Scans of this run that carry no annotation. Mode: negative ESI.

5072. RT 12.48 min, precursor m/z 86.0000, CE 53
86.000 = 100%, 68.011 = 31%, 73.325 = 29%, 75.266 = 29%, 80.157 = 29%
60.920 = 27%

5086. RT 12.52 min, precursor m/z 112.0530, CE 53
112.053 = 100%, 91.992 = 3%, 50.973 = 3%

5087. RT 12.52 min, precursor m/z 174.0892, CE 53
131.084 = 100%, 91.989 = 4%, 103.667 = 3%, 58.206 = 3%, 140.293 = 3%
96.740 = 3%, 126.030 = 3%

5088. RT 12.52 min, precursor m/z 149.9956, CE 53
91.992 = 100%, 149.996 = 62%, 58.781 = 39%, 141.718 = 38%, 62.695 = 36%
59.249 = 35%

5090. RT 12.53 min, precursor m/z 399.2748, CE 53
173.601 = 100%, 99.364 = 83%, 349.135 = 83%, 131.991 = 83%, 64.326 = 79%
70.741 = 77%, 55.648 = 73%, 54.794 = 73%, 59.381 = 69%, 52.507 = 65%

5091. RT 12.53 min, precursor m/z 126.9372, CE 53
82.947 = 100%, 66.003 = 22%, 60.237 = 19%, 61.481 = 16%

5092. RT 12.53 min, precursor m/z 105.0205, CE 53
59.014 = 100%, 91.993 = 27%, 105.021 = 27%

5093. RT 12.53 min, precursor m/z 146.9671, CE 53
61.988 = 100%, 91.991 = 16%, 53.990 = 10%, 53.933 = 10%, 56.939 = 9%

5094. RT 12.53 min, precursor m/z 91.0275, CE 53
63.800 = 100%, 71.312 = 99%, 58.530 = 79%, 56.706 = 78%, 73.665 = 78%
52.764 = 71%

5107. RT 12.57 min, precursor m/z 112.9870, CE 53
68.996 = 100%, 91.990 = 5%, 112.988 = 3%

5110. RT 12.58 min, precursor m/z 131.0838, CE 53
131.084 = 100%, 86.941 = 16%, 66.826 = 15%, 60.351 = 15%, 50.281 = 13%
51.715 = 12%, 60.435 = 12%, 82.673 = 12%, 50.642 = 11%, 56.326 = 11%
56.290 = 11%

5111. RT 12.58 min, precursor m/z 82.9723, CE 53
68.224 = 100%, 78.631 = 96%

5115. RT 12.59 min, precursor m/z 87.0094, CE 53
87.009 = 100%, 58.098 = 32%, 60.026 = 32%, 68.208 = 29%, 51.819 = 23%

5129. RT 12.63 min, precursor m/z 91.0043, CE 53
82.258 = 100%, 58.839 = 92%, 50.464 = 83%

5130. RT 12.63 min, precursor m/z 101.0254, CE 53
73.030 = 100%, 59.014 = 69%, 101.026 = 61%, 91.993 = 55%, 71.014 = 37%
91.011 = 34%, 54.953 = 33%, 89.972 = 33%, 65.953 = 30%, 62.072 = 30%

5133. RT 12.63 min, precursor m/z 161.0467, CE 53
82.510 = 100%, 132.383 = 87%, 81.927 = 75%, 61.415 = 74%, 96.539 = 72%
66.886 = 67%, 50.163 = 62%, 50.765 = 59%

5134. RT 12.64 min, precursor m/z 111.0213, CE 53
78.959 = 100%, 111.021 = 35%, 91.990 = 27%, 83.051 = 15%

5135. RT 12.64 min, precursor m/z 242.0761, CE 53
131.084 = 100%, 61.988 = 80%, 166.874 = 23%, 65.389 = 21%, 76.179 = 20%

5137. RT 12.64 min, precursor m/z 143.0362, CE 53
91.990 = 100%, 95.555 = 74%, 81.668 = 68%, 53.483 = 57%

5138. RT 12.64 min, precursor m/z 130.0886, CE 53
61.989 = 100%, 88.041 = 63%, 130.089 = 45%, 125.730 = 35%, 52.275 = 31%
59.514 = 31%

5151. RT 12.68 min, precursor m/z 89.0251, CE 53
89.025 = 100%, 71.014 = 4%, 73.210 = 1%, 56.290 = 1%, 59.014 = 1%
56.443 = 1%

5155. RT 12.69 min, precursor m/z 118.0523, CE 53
91.993 = 100%, 74.025 = 91%, 72.009 = 49%, 118.052 = 32%, 52.933 = 28%

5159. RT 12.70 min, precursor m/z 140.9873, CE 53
70.764 = 100%, 70.715 = 96%, 117.824 = 92%, 117.711 = 89%, 54.674 = 74%

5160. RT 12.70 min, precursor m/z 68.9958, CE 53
60.501 = 100%, 65.664 = 80%

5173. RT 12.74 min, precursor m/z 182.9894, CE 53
68.996 = 100%, 112.987 = 24%

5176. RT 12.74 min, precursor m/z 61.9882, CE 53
61.988 = 100%

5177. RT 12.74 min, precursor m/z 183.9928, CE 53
68.996 = 100%, 69.999 = 47%, 113.990 = 20%, 131.102 = 9%, 91.989 = 8%
86.868 = 7%

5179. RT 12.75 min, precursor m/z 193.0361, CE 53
110.520 = 100%, 94.901 = 85%, 53.928 = 81%, 63.614 = 80%, 55.307 = 75%

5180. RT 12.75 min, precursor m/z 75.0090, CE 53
75.009 = 100%, 57.685 = 11%, 55.765 = 10%, 58.493 = 10%

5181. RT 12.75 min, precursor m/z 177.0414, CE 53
91.992 = 100%, 81.662 = 53%

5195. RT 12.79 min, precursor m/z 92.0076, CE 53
74.190 = 100%, 75.157 = 99%, 74.834 = 94%, 75.664 = 92%, 59.624 = 90%
53.038 = 80%

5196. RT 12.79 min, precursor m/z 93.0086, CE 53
93.010 = 100%, 76.894 = 48%, 65.899 = 43%, 56.027 = 41%

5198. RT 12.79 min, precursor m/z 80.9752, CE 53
50.558 = 100%, 66.160 = 97%, 61.054 = 94%, 61.772 = 82%

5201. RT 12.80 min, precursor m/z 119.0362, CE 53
59.014 = 100%, 77.821 = 24%, 53.333 = 20%, 60.066 = 19%, 50.183 = 19%
51.171 = 18%

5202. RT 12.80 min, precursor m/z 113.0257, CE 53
68.996 = 100%, 91.993 = 7%

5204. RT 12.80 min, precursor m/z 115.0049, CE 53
76.283 = 100%, 108.485 = 97%, 54.688 = 74%

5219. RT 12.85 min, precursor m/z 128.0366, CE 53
128.037 = 100%, 91.992 = 17%, 67.150 = 12%, 61.111 = 11%, 67.354 = 11%
62.371 = 10%, 50.813 = 9%

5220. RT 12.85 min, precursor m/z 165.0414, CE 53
91.992 = 100%, 75.009 = 59%, 165.042 = 51%, 95.091 = 20%, 78.959 = 20%
54.044 = 16%

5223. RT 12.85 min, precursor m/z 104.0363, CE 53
74.025 = 100%, 104.037 = 76%, 72.009 = 42%, 91.991 = 18%

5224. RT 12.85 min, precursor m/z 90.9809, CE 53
53.803 = 100%, 64.898 = 90%

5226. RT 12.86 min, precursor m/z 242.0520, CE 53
61.988 = 100%, 91.992 = 17%, 130.019 = 8%, 60.008 = 6%

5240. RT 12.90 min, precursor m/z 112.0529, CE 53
112.053 = 100%, 91.991 = 7%, 59.377 = 3%, 60.069 = 2%

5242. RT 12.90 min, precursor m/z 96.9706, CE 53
78.959 = 100%, 96.970 = 5%, 79.958 = 4%

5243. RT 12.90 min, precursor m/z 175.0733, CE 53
145.063 = 100%, 113.074 = 49%, 101.073 = 36%, 76.094 = 33%, 61.085 = 31%

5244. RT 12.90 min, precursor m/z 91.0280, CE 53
60.081 = 100%, 85.503 = 99%, 78.277 = 98%, 77.770 = 98%, 60.492 = 95%

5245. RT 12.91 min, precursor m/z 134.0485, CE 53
134.048 = 100%, 116.009 = 38%, 72.018 = 32%, 107.038 = 27%, 131.849 = 17%
131.859 = 17%

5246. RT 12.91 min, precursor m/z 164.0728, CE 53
91.988 = 100%, 91.994 = 54%, 144.995 = 33%, 86.935 = 32%, 85.866 = 29%

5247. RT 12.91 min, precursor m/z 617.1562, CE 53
91.992 = 100%, 611.649 = 24%, 470.436 = 23%, 110.921 = 19%

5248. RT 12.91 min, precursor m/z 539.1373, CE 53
91.993 = 100%, 539.140 = 27%, 290.946 = 26%, 158.870 = 25%, 477.748 = 22%
92.887 = 22%, 71.014 = 21%, 178.128 = 20%, 182.876 = 20%, 109.011 = 20%
60.043 = 17%

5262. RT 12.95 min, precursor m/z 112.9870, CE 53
68.996 = 100%, 112.987 = 3%

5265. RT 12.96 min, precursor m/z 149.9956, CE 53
91.991 = 100%, 149.996 = 45%, 86.387 = 28%, 50.388 = 27%, 86.180 = 26%
88.277 = 26%, 98.953 = 26%, 68.404 = 23%

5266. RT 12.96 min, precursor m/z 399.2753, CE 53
91.993 = 100%, 71.407 = 88%, 133.523 = 87%, 214.366 = 85%, 72.748 = 77%
174.152 = 76%, 91.988 = 76%, 89.411 = 75%, 87.257 = 68%, 54.257 = 65%

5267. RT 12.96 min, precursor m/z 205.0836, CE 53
74.025 = 100%, 131.048 = 58%, 91.992 = 44%, 87.057 = 37%, 117.058 = 32%

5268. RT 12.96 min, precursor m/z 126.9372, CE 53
82.946 = 100%, 112.310 = 30%, 91.992 = 28%, 123.975 = 25%, 58.126 = 22%
55.731 = 21%, 55.444 = 21%, 62.409 = 20%

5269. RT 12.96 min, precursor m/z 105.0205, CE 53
59.014 = 100%, 105.021 = 25%, 56.894 = 15%

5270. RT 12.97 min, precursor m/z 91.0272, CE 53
68.891 = 100%, 85.561 = 98%

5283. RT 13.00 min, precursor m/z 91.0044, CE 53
64.700 = 100%, 75.635 = 97%, 85.581 = 91%

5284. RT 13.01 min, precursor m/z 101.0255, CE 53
59.014 = 100%, 101.026 = 84%, 73.030 = 75%, 91.992 = 67%, 55.019 = 45%
84.895 = 31%

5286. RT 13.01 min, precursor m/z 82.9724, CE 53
66.960 = 100%

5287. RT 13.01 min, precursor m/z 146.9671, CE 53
61.988 = 100%, 105.603 = 4%, 140.198 = 4%, 136.475 = 4%, 85.087 = 4%
125.539 = 3%, 101.513 = 3%

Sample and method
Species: Mus musculus
Acquired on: Thermo Q Exactive Orbitrap
Material: duodenum intestinal content
Treatment: vehicle (saline)
Time: 4 h after injection
This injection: sample source: Intestinal content; treatment group: Vehicle; chromatography: HILIC; Merck SeQuant ZIC-HILIC (150 x 2.1 mm, 5 µm)
Title: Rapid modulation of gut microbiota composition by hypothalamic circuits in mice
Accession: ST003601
